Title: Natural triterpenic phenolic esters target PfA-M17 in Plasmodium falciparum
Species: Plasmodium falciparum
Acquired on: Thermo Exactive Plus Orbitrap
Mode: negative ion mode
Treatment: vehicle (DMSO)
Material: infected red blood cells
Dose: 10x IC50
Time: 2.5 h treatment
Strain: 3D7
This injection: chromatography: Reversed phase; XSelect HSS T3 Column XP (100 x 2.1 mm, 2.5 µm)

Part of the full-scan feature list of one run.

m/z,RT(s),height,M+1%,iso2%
346.185,1104,5.6e5,-,-
335.170,1104,4.9e5,-,-
296.223,1105,1.7e6,19,-
481.329,1106,1.9e6,31,-
509.324,1106,1.0e6,28,-
937.242,1106,9.7e5,55,-
528.355,1106,3.8e6,26,-
352.250,1106,1.2e6,24,-
438.306,1106,1.1e6,-,-
556.360,1106,6.0e5,31,-
628.418,1106,5.4e5,37,-
612.423,1107,6.9e5,37,-
540.402,1107,5.1e5,-,-
475.279,1107,5.0e5,-,-
424.091,1107,4.8e5,-,-
595.397,1107,1.6e6,32,-
334.179,1107,1.5e6,20,33
553.387,1107,6.9e5,37,-
545.381,1107,6.0e5,-,-
358.205,1107,4.8e5,-,-
571.360,1107,4.8e5,-,-
384.276,1107,4.8e5,-,-
523.339,1108,3.1e6,34,-
541.386,1108,1.4e6,30,-
404.227,1108,8.6e5,-,-
567.402,1108,6.8e5,31,-
298.212,1108,4.8e5,-,-
527.371,1108,1.7e6,-,-
557.381,1108,1.5e6,29,-
298.195,1108,9.8e5,-,-
262.122,1108,5.8e5,-,-
428.313,1109,1.7e6,29,-
368.244,1109,1.4e6,25,-
495.308,1109,9.2e5,28,-
598.444,1109,7.4e5,36,-
526.387,1109,1.4e6,31,-
469.365,1109,8.8e5,28,-
315.201,1109,8.5e5,-,-
596.429,1109,5.0e5,-,-
542.382,1109,4.8e5,-,-
270.244,1110,1.8e6,-,-
360.293,1110,8.5e5,16,-
369.312,1110,8.4e5,-,-
250.181,1110,6.1e5,-,-
525.428,1110,4.9e5,-,-
335.211,1110,4.9e5,-,-
601.408,1111,5.4e5,37,-
318.192,1112,7.2e5,-,-
382.308,1112,6.2e5,-,-
529.350,1112,2.5e6,30,-
294.244,1112,8.8e5,23,-
510.391,1113,1.8e6,29,-
319.216,1113,7.2e5,-,-
283.239,1113,5.2e5,-,-
303.201,1113,1.6e6,-,-
285.182,1113,1.3e6,-,-
512.371,1113,6.4e5,-,-
345.276,1113,5.9e5,-,-
581.418,1114,2.1e6,39,-
345.240,1114,1.3e6,-,-
331.239,1114,6.8e5,28,-
313.120,1114,5.1e5,-,-
284.151,1114,2.2e6,16,-
539.371,1114,2.0e6,30,-
619.643,1114,4.8e5,71,-
573.408,1115,4.1e6,34,7
318.184,1115,3.9e6,17,32
511.375,1115,3.5e6,29,-
567.475,1115,3.2e6,36,-
567.438,1115,2.8e6,36,-
330.193,1115,2.3e6,17,-
565.423,1115,2.2e6,34,-
525.391,1115,1.9e6,28,-
572.412,1115,1.2e6,-,-
583.470,1115,1.0e6,35,-
442.318,1115,8.5e5,26,-
512.407,1115,4.8e5,-,-
370.260,1116,3.1e6,23,-
253.169,1116,6.1e5,-,-
346.241,1116,1.4e6,19,-
498.344,1116,5.4e5,-,-
266.176,1117,3.7e6,17,-
510.344,1117,8.8e5,28,-
331.224,1117,7.1e5,-,-
481.402,1117,5.4e5,-,-
252.161,1117,2.1e6,16,-
655.491,1117,9.6e5,39,-
384.276,1117,5.1e5,-,-
444.297,1119,9.2e5,-,-
458.313,1119,6.4e5,-,-
312.218,1120,4.0e6,18,-
451.355,1120,2.2e6,28,-
362.219,1120,2.2e6,20,-
328.177,1120,1.8e6,17,-
269.188,1120,1.5e6,-,-
376.234,1120,1.4e6,20,-
492.334,1120,1.2e6,27,-
352.190,1120,8.1e5,-,-
338.175,1120,7.1e5,-,-
306.135,1120,3.3e6,19,-
291.172,1120,1.3e6,-,-
353.049,1120,1.2e6,20,-
439.355,1120,6.7e5,-,-
290.178,1120,5.4e5,-,-
610.191,1120,5.2e5,-,-
587.465,1120,5.2e5,-,-
299.198,1121,1.3e6,17,-
512.324,1121,7.5e5,-,-
438.287,1121,7.3e5,-,-
526.339,1121,7.3e5,-,-
267.161,1121,2.0e6,15,-
439.318,1121,1.6e6,-,-
354.265,1121,1.4e6,23,-
422.292,1121,1.1e6,-,-
345.281,1121,9.8e5,-,-
280.156,1121,8.3e5,-,-
522.355,1121,7.2e5,-,-
264.161,1121,7.1e5,-,-
497.397,1121,5.9e5,-,-
436.319,1121,5.0e5,-,-
346.277,1122,4.5e6,18,-
294.208,1122,2.2e6,17,10
497.433,1122,2.1e6,32,-
325.214,1122,1.4e6,19,-
305.187,1122,1.4e6,-,-
309.182,1122,7.3e5,-,-
310.166,1122,6.9e5,-,-
251.177,1122,5.9e5,-,-
326.161,1122,5.4e5,-,-
456.298,1122,3.2e6,25,-
388.271,1122,2.0e6,19,-
475.339,1122,1.2e6,26,-
350.234,1122,1.2e6,-,-
566.454,1122,1.1e6,33,-
531.402,1122,9.7e5,-,-
292.156,1122,9.4e5,-,-
302.161,1122,8.0e5,-,-
564.439,1122,7.6e5,33,-
343.224,1122,7.4e5,-,-
314.161,1122,6.4e5,-,-
589.481,1122,5.8e5,-,-
547.433,1122,5.0e5,-,-
310.203,1123,3.1e6,19,-
334.224,1123,3.1e6,20,-
531.438,1123,3.1e6,33,-
474.355,1123,7.7e5,-,-
373.263,1123,7.4e5,-,-
374.255,1123,5.7e5,-,-
459.308,1123,5.3e5,-,-
542.382,1123,4.8e5,-,-
282.148,1123,3.1e6,13,32
253.145,1123,1.1e6,-,-
434.313,1123,7.5e5,-,-
268.229,1123,6.7e5,-,-
523.376,1124,2.3e6,30,-
339.302,1124,2.0e6,21,-
578.454,1124,1.2e6,34,-
453.334,1124,8.5e5,-,-
545.454,1124,6.6e5,-,-
556.397,1124,6.6e5,-,-
470.332,1124,5.9e5,-,-
467.313,1125,2.5e6,26,-
580.470,1125,2.4e6,36,-
470.324,1125,1.9e6,24,-
304.177,1125,1.9e6,17,25
521.360,1125,1.2e6,30,-
541.387,1125,9.9e5,24,-
484.340,1125,9.6e5,28,-
279.160,1125,7.3e5,-,-
254.213,1125,6.8e5,-,-
515.371,1125,6.2e5,-,-
535.376,1125,5.2e5,-,-
322.164,1125,4.8e5,-,-
357.276,1125,2.9e6,21,-
346.185,1125,1.1e6,-,-
294.219,1125,8.9e5,-,-
464.313,1125,8.5e5,30,-
303.193,1125,7.5e5,-,-
321.219,1125,6.0e5,-,-
550.387,1125,5.5e5,-,-
345.189,1125,5.2e5,-,-
557.381,1126,2.5e6,34,-
551.371,1126,9.0e5,27,-
536.371,1126,6.9e5,-,-
567.366,1126,5.1e5,-,-
346.224,1126,4.8e6,20,-
519.344,1126,3.5e6,33,-
498.356,1126,1.7e6,29,-
290.198,1126,9.1e5,-,-
594.413,1126,6.7e5,32,-
468.117,1126,5.4e5,66,-
575.371,1127,2.6e6,36,-
330.229,1127,2.4e6,19,-
554.381,1127,2.2e6,31,-
613.407,1127,2.0e6,33,-
358.205,1127,1.9e6,26,-
341.208,1127,1.1e6,-,-
482.360,1127,9.9e5,28,-
401.215,1127,9.1e5,-,-
636.496,1127,9.1e5,31,-
427.354,1127,7.6e5,-,-
555.366,1127,6.0e5,-,-
472.151,1127,5.4e5,-,-
390.286,1127,5.0e5,37,-
520.340,1127,4.8e5,-,-
257.187,1127,3.0e6,14,-
297.171,1127,2.1e6,17,-
402.212,1127,1.8e6,17,-
538.387,1127,1.3e6,33,-
579.402,1127,1.2e6,30,-
505.329,1127,1.1e6,31,-
314.153,1127,6.1e5,-,-
592.397,1127,5.9e5,37,-
283.203,1127,5.1e5,-,-
258.171,1128,4.0e6,14,-
375.279,1128,1.2e6,24,29
540.402,1128,1.0e6,39,-
577.387,1128,7.1e5,-,-
568.397,1128,6.6e5,-,-
293.164,1128,5.6e5,-,-
301.213,1129,4.7e6,16,-
467.109,1129,4.1e6,54,-
935.226,1129,2.9e6,54,-
596.429,1129,1.4e6,35,-
610.407,1129,9.5e5,33,-
277.169,1129,6.0e5,-,-
468.345,1129,5.5e5,-,-
271.203,1129,1.1e6,-,-
329.289,1129,9.0e5,-,-
607.397,1129,7.4e5,-,-
299.150,1129,6.5e5,-,-
370.224,1130,1.9e6,22,-
318.229,1130,4.8e5,-,-
342.193,1131,9.6e5,-,-
510.392,1131,7.6e5,34,-
373.141,1131,6.0e5,-,-
283.239,1131,6.6e5,-,-
484.376,1131,6.1e5,-,-
471.381,1131,5.2e5,-,-
329.209,1132,2.2e6,18,-
255.172,1132,9.1e5,-,-
319.216,1132,8.5e5,-,-
424.344,1132,5.1e5,-,-
360.293,1132,1.5e6,18,-
383.292,1132,1.1e6,19,-
420.276,1132,1.0e6,29,-
452.302,1132,6.7e5,-,-
400.307,1132,5.3e5,-,-
481.402,1133,3.6e6,29,-
368.245,1133,2.4e6,20,-
471.308,1133,9.4e5,-,-
479.350,1133,5.6e5,-,-
354.265,1134,2.8e6,22,-
422.292,1134,2.3e6,25,-
426.323,1134,1.4e6,29,-
315.193,1134,1.1e6,-,-
394.297,1134,1.1e6,22,-
438.287,1134,1.1e6,24,-
428.302,1134,9.2e5,-,-
398.292,1134,8.2e5,-,-
439.355,1134,8.1e5,-,-
398.255,1134,6.8e5,-,-
396.276,1134,6.8e5,-,-
382.260,1134,6.4e5,-,-
451.318,1134,5.5e5,-,-
493.365,1134,5.0e5,-,-
424.307,1134,4.4e6,24,-
439.318,1134,3.7e6,25,-
408.276,1134,2.5e6,24,-
399.287,1134,2.5e6,23,-
305.174,1134,2.0e6,18,-
368.281,1134,1.3e6,23,-
437.303,1134,1.1e6,27,-
356.281,1134,9.3e5,-,-
467.386,1134,8.4e5,-,-
455.350,1134,6.3e5,-,-
583.434,1134,5.9e5,-,-
479.386,1134,5.6e5,-,-
427.318,1134,5.5e5,-,-
528.374,1134,5.1e5,-,-
454.318,1134,5.1e5,-,-
283.211,1135,2.1e6,-,-
281.187,1135,1.2e6,-,-
619.643,1135,7.1e5,70,-
336.195,1135,6.6e5,-,-
340.286,1135,6.0e5,-,-
551.444,1135,5.6e5,-,-
267.135,1135,4.8e5,-,-
380.281,1135,4.8e5,-,-
467.349,1135,4.7e5,-,-
409.308,1135,2.8e6,28,-
613.407,1135,1.7e6,34,-
599.429,1135,1.3e6,31,-
557.381,1135,1.1e6,28,-
411.323,1135,6.3e5,-,-
617.439,1135,5.5e5,-,-
366.265,1135,5.3e5,-,-
444.297,1135,5.1e5,-,-
538.423,1135,4.9e5,-,-
543.366,1136,3.5e6,32,-
352.190,1136,3.0e6,17,32
291.185,1136,2.0e6,17,29
293.187,1136,1.7e6,18,-
440.302,1136,1.6e6,25,-
254.213,1136,1.1e6,-,-
266.213,1136,9.7e5,-,-
412.307,1136,8.2e5,-,-
601.480,1136,6.9e5,-,-
496.376,1136,6.8e5,-,-
386.292,1136,6.7e5,-,-
615.423,1136,5.9e5,-,-
299.187,1136,5.7e5,-,-
436.307,1136,5.4e5,-,-
267.208,1136,1.5e6,-,-
482.361,1136,1.5e6,32,-
469.365,1136,7.8e5,-,-
334.179,1136,6.3e5,-,-
599.392,1136,6.2e5,-,-
255.160,1136,4.9e5,-,-
282.171,1137,4.5e6,17,-
324.182,1137,8.2e5,-,-
601.444,1137,7.3e5,-,-
384.276,1137,2.5e6,22,55
551.407,1137,8.3e5,-,-
267.172,1137,6.8e5,-,-
569.454,1137,5.0e5,-,-
255.208,1138,3.7e6,16,-
495.345,1138,3.6e6,30,-
308.260,1138,3.0e6,21,-
441.334,1138,2.4e6,24,-
304.169,1138,2.4e6,-,-
565.386,1138,1.8e6,28,-
297.171,1138,1.8e6,17,-
553.423,1138,1.0e6,29,-
617.198,1138,7.1e5,60,-
553.459,1138,7.0e5,-,-
540.439,1138,5.2e5,-,-
276.161,1138,4.8e5,-,-
338.271,1139,3.6e6,23,-
264.197,1139,2.5e6,17,-
384.240,1139,2.5e6,22,-
567.402,1139,1.1e6,26,-
346.241,1139,1.1e6,-,-
581.491,1139,8.4e5,-,-
306.166,1139,7.7e5,-,-
607.470,1139,6.6e5,-,-
269.187,1139,6.6e5,-,-
390.248,1139,5.1e5,-,-
368.317,1140,1.8e6,21,-
389.245,1140,1.1e6,-,-
299.198,1140,9.0e5,-,-
299.234,1140,3.1e6,16,-
313.166,1140,2.5e6,18,-
335.211,1140,2.3e6,17,32
334.250,1140,2.0e6,22,12
526.387,1140,1.5e6,31,-
335.198,1140,7.5e5,-,-
415.282,1141,1.6e6,21,-
279.160,1141,8.9e5,-,-
443.349,1141,7.1e5,-,-
328.286,1141,4.6e6,22,-
329.245,1141,3.7e6,18,-
569.381,1141,6.2e5,-,-
542.418,1142,2.4e6,33,-
467.109,1142,1.8e6,58,-
310.167,1142,8.7e5,-,-
577.434,1142,5.0e5,-,-
281.224,1143,2.4e6,20,-
610.444,1143,1.6e6,36,-
319.216,1143,1.2e6,-,-
459.345,1143,9.0e5,-,-
526.423,1143,6.5e5,-,-
367.224,1143,5.1e5,-,-
294.171,1143,3.2e6,15,-
935.226,1143,2.7e6,54,14
566.418,1143,2.5e6,33,-
381.276,1143,2.5e6,23,-
469.329,1143,2.4e6,25,-
498.392,1143,2.1e6,31,-
348.201,1143,1.6e6,-,-
304.194,1143,1.6e6,-,-
525.391,1143,1.5e6,29,-
541.387,1143,1.1e6,-,-
380.208,1143,1.0e6,-,-
543.402,1143,8.7e5,-,-
278.153,1143,8.5e5,-,-
499.376,1143,8.0e5,-,-
483.345,1143,7.9e5,-,-
347.205,1143,7.5e5,-,-
594.449,1143,5.0e5,-,-
472.329,1143,4.9e5,-,-
511.376,1144,4.4e6,30,-
579.402,1144,3.4e6,31,-
357.276,1144,2.3e6,21,-
537.355,1144,1.9e6,30,-
285.219,1144,1.7e6,-,-
346.179,1144,1.5e6,-,-
371.224,1144,1.3e6,-,-
416.227,1144,1.2e6,20,-
557.381,1144,1.2e6,29,-
